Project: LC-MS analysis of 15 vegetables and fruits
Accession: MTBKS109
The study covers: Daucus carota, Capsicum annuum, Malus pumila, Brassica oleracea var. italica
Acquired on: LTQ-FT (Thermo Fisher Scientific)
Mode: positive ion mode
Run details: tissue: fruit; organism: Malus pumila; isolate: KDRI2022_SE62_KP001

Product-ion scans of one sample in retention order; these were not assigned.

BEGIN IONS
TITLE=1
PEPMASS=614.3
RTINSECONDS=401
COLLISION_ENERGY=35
186.1 36
307.4 39
341.2 27
389.7 20
416.3 12
434.0 27
464.0 22
501.1 19
520.6 65
542.9 25
568.9 100
572.6 16
584.9 68
597.3 59
600.2 39
604.6 41
612.4 14
END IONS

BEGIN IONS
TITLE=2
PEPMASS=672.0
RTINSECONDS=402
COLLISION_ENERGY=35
353.0 25
357.2 86
461.6 95
479.1 26
567.4 63
572.9 16
591.7 47
614.0 53
626.0 100
642.0 35
644.7 66
655.0 44
657.1 26
END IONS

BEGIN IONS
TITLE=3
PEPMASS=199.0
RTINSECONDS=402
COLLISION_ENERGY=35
66.9 20
68.9 39
80.9 40
82.9 100
85.9 26
92.9 41
95.0 38
97.0 86
99.8 37
106.9 65
110.9 35
114.0 34
120.9 50
125.0 21
128.1 32
135.0 20
157.8 57
181.1 51
END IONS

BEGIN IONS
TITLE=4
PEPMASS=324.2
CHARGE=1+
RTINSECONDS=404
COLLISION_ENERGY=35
268.1 100
END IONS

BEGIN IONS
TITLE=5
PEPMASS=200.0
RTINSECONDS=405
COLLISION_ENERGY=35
158.8 100
END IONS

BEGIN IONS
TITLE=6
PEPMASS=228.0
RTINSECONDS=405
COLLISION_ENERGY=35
186.8 100
END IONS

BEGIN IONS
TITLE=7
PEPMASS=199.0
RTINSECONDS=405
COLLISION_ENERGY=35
68.9 47
71.9 21
78.9 24
80.9 52
82.9 81
85.0 17
93.0 41
94.9 51
96.9 100
100.0 47
107.0 49
111.0 49
114.0 23
120.9 46
125.0 18
128.1 27
157.9 44
181.1 48
END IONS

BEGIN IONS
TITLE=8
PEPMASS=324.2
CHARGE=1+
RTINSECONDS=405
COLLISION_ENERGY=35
268.2 64
269.2 100
289.0 15
307.0 5
END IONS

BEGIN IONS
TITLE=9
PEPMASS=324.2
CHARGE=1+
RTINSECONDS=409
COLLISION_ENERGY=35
268.2 100
END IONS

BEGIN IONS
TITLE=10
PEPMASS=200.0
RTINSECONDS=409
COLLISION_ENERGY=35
158.9 100
END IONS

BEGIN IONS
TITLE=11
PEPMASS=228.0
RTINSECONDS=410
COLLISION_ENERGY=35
186.9 100
END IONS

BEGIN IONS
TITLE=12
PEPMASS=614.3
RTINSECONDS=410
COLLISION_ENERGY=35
277.6 29
283.3 26
307.3 100
358.9 30
383.4 8
455.2 20
500.0 27
517.2 12
568.1 69
570.6 16
572.7 6
585.7 29
587.7 90
596.7 49
END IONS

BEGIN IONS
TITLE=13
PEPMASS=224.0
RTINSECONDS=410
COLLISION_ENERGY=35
182.9 100
200.8 10
205.9 6
207.0 26
208.1 25
END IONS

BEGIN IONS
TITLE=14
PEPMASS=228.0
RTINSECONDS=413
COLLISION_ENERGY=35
186.9 100
END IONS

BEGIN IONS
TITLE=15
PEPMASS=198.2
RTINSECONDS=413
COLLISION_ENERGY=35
68.9 45
78.9 20
80.9 51
82.8 100
92.9 52
95.0 40
97.0 89
100.0 28
106.9 54
109.0 23
110.7 49
114.0 19
121.0 44
125.0 21
127.9 23
156.1 18
156.9 19
180.1 25
END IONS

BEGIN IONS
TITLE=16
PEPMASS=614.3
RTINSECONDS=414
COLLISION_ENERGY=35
307.8 97
358.0 25
455.2 14
496.0 17
501.9 40
520.1 17
521.7 100
567.7 93
581.0 45
595.9 48
END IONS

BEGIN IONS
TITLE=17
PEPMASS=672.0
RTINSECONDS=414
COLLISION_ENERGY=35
463.5 25
480.1 18
533.1 36
543.7 60
575.6 57
584.1 21
598.1 17
610.5 25
623.6 100
639.0 40
649.6 95
653.8 52
END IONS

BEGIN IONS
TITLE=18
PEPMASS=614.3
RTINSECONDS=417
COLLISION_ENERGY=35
267.3 84
307.3 100
341.4 22
359.1 38
360.2 38
366.2 20
378.9 34
391.7 47
398.3 38
452.5 88
458.6 41
474.4 43
484.3 52
518.0 31
567.9 23
591.6 67
596.2 42
597.5 74
END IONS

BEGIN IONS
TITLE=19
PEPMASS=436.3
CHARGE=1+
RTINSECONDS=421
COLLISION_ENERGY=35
391.0 100
END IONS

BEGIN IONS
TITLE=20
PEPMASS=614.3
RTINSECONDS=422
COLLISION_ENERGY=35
221.1 16
237.1 48
333.3 13
534.8 48
550.6 14
568.5 28
571.5 100
573.0 40
581.1 24
593.4 33
595.9 90
597.2 15
607.2 46
END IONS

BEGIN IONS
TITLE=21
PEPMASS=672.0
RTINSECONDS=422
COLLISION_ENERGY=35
367.1 86
427.4 73
435.0 55
454.8 64
576.8 37
630.7 83
650.1 27
658.6 100
END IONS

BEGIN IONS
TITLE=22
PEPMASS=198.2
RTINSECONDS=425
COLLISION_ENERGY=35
68.9 38
78.9 19
80.8 50
82.8 100
85.9 18
92.9 45
94.9 48
96.9 100
99.9 28
107.0 55
109.0 17
111.0 38
113.9 34
120.9 50
125.0 14
128.0 26
135.1 14
180.1 30
END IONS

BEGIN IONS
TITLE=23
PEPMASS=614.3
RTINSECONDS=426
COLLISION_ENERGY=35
198.3 39
303.3 49
305.6 13
452.0 7
492.1 31
515.9 31
517.0 20
564.9 100
567.5 38
572.9 8
596.0 30
597.0 14
614.3 54
END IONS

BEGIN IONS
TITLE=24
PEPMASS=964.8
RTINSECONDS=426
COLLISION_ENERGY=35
313.1 39
765.6 50
956.8 100
END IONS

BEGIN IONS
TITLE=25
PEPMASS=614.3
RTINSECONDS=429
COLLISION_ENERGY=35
271.0 13
305.3 39
306.3 47
307.1 59
463.9 14
527.5 21
540.8 16
565.7 38
568.2 36
596.1 24
598.8 15
614.1 100
END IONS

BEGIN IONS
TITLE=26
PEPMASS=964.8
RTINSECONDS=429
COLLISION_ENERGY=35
934.1 100
END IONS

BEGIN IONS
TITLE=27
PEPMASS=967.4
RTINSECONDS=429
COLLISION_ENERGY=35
686.7 83
715.2 97
881.7 46
921.7 100
948.6 65
958.3 67
END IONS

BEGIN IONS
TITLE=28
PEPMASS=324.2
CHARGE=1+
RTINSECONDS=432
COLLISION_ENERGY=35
268.2 100
END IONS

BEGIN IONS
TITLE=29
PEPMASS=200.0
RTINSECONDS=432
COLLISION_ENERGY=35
158.8 100
END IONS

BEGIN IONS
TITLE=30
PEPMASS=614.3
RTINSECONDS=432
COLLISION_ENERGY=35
288.1 18
305.2 100
306.5 55
307.6 73
329.1 32
357.8 55
360.2 49
379.5 93
419.0 58
461.0 27
500.3 63
508.8 25
533.7 51
572.8 38
576.3 70
587.6 25
596.5 80
610.8 49
END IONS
